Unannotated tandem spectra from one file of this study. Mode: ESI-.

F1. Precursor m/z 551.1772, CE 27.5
mz	norm. int.
59.0125	170
71.0126	75
73.0282	44
91.0177	238
109.0284	265
135.0078	787
153.0184	1000
329.2323	57
389.2543	67
507.2816	116

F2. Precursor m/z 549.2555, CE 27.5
mz	norm. int.
59.0125	512
71.0125	139
73.0282	112
85.0281	65
101.0232	129
327.2177	315
387.2373	124
463.2537	181
505.2655	1000
506.2686	150

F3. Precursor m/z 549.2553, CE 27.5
mz	norm. int.
59.0125	486
71.0125	155
73.0282	88
85.0282	82
101.0232	104
327.2175	228
387.2369	87
463.2541	216
505.2655	1000
506.2680	130

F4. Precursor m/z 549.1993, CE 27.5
mz	norm. int.
59.0125	672
71.0126	446
89.0231	459
101.0236	345
113.0231	169
165.0547	217
323.0911	198
339.0868	684
369.1347	1000
370.1373	186

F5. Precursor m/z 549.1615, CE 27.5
mz	norm. int.
107.0490	97
134.0363	217
135.0442	278
163.0392	441
193.0135	46
207.0292	1000
208.0351	110
327.0876	40

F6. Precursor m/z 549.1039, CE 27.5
mz	norm. int.
121.0284	1000
165.0184	516
549.1038	258

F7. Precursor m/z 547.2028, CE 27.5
mz	norm. int.
87.0075	117
135.1168	154
161.0446	203
161.0962	204
179.0553	379
179.1068	1000
205.0864	79
223.0966	139
367.1386	118
385.1501	622

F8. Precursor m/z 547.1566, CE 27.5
mz	norm. int.
59.0125	92
71.0125	161
87.0075	311
111.0075	64
115.0025	548
139.0026	164
157.0133	272
175.0240	1000
371.1249	100
485.1555	80

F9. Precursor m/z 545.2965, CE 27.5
mz	norm. int.
59.0125	171
71.0125	123
89.0231	109
101.0232	133
111.0804	145
197.1175	705
211.1335	99
253.0925	594
291.1963	331
309.2069	1000

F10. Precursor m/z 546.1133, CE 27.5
mz	norm. int.
96.9589	890
176.9856	201
203.9965	1000
204.9991	51

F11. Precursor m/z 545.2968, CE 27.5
mz	norm. int.
59.0125	471
61.9871	218
71.0126	198
101.0233	190
197.1177	383
211.1330	242
251.1649	376
253.0925	690
291.1964	477
309.2071	1000

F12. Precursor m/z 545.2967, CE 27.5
mz	norm. int.
59.0125	119
71.0125	83
89.0232	94
101.0232	90
197.1175	177
253.0925	354
291.1965	628
292.1999	76
309.2069	1000
310.2103	102

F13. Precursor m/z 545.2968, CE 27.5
mz	norm. int.
59.0125	107
71.0126	80
89.0232	64
101.0232	68
253.0927	243
291.1966	280
309.2069	1000
310.2102	99
545.2949	121

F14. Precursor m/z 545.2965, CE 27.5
mz	norm. int.
59.0125	135
71.0126	90
89.0231	97
101.0231	110
253.0926	336
291.1966	739
292.1998	84
309.2070	1000
310.2103	105
545.2950	139

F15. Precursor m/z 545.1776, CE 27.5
mz	norm. int.
74.9520	134
77.0420	132
88.0033	163
116.9273	239
117.9269	238
147.0437	279
164.0710	799
206.0815	1000
424.2593	158
495.8241	170

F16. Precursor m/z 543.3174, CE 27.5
mz	norm. int.
59.0125	1000
61.9870	131
71.0125	266
73.0282	87
85.0282	76
89.0231	185
101.0232	163
113.0233	216
119.0338	77
483.2950	77

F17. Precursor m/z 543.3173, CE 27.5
mz	norm. int.
59.0125	1000
71.0126	292
73.0282	175
85.0283	63
89.0232	167
101.0232	196
113.0234	180
119.0339	69
161.0447	64
179.0554	63

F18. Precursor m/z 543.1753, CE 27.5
mz	norm. int.
71.0126	70
79.9560	95
80.9639	607
94.9796	174
148.9903	49
152.9848	54
164.9854	107
225.0069	185
481.1758	63
543.1754	1000

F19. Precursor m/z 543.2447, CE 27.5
mz	norm. int.
59.0125	119
71.0125	97
85.0282	33
89.0232	54
101.0233	62
319.1908	83
337.2012	78
363.1801	36
499.2545	60
543.2446	1000

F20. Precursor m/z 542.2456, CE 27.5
mz	norm. int.
59.0125	115
61.9870	1000

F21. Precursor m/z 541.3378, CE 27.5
mz	norm. int.
59.0125	1000

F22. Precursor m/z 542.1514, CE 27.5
mz	norm. int.
59.0125	1000
71.0126	786
85.0284	430
88.9868	404
89.0232	425
99.0077	392
101.0232	445
113.0232	488
161.0448	464
456.1509	481

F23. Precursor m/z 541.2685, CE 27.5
mz	norm. int.
71.0125	47
78.9846	36
79.9560	61
80.9639	411
94.9796	97
148.9905	37
152.9853	42
164.9853	85
225.0070	111
541.2684	1000

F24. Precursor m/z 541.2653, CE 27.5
mz	norm. int.
59.0125	277
71.0125	117
101.0232	109
171.1018	305
253.0925	222
287.1652	146
305.1757	1000
306.1794	100
523.2548	89
541.2632	162

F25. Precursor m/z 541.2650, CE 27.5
mz	norm. int.
59.0125	546
61.9869	272
71.0125	350
73.0281	224
96.9588	424
101.0232	142
293.2116	323
455.2638	237
497.2755	1000
541.2645	129

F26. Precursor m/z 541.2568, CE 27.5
mz	norm. int.
61.9870	79
117.0333	173
119.0491	255
145.0285	1000
163.0392	189
285.2069	67
413.2339	134
431.2434	96
505.2805	935
506.2826	198

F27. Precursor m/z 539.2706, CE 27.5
mz	norm. int.
59.0125	107
183.1380	55
211.1333	1000
212.1366	70
253.0924	116
447.2236	82

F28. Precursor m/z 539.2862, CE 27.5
mz	norm. int.
59.0125	327
101.0231	42
317.2121	1000
318.2156	122
539.2859	115

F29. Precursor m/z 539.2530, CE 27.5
mz	norm. int.
71.0125	66
78.9846	63
79.9560	93
80.9638	672
94.9796	141
148.9905	59
152.9853	50
164.9854	125
225.0069	145
539.2526	1000

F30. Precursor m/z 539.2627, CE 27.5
mz	norm. int.
78.9577	308
152.9949	426
167.1433	51
171.0056	45
195.1384	172
293.2123	110
311.2227	856
312.2257	85
539.2624	1000

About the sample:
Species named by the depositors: Passiflora edulis
Mass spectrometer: Q Exactive
Project: Reference metabolome of Passiflora edulis, several tissues, redundant spectra removed
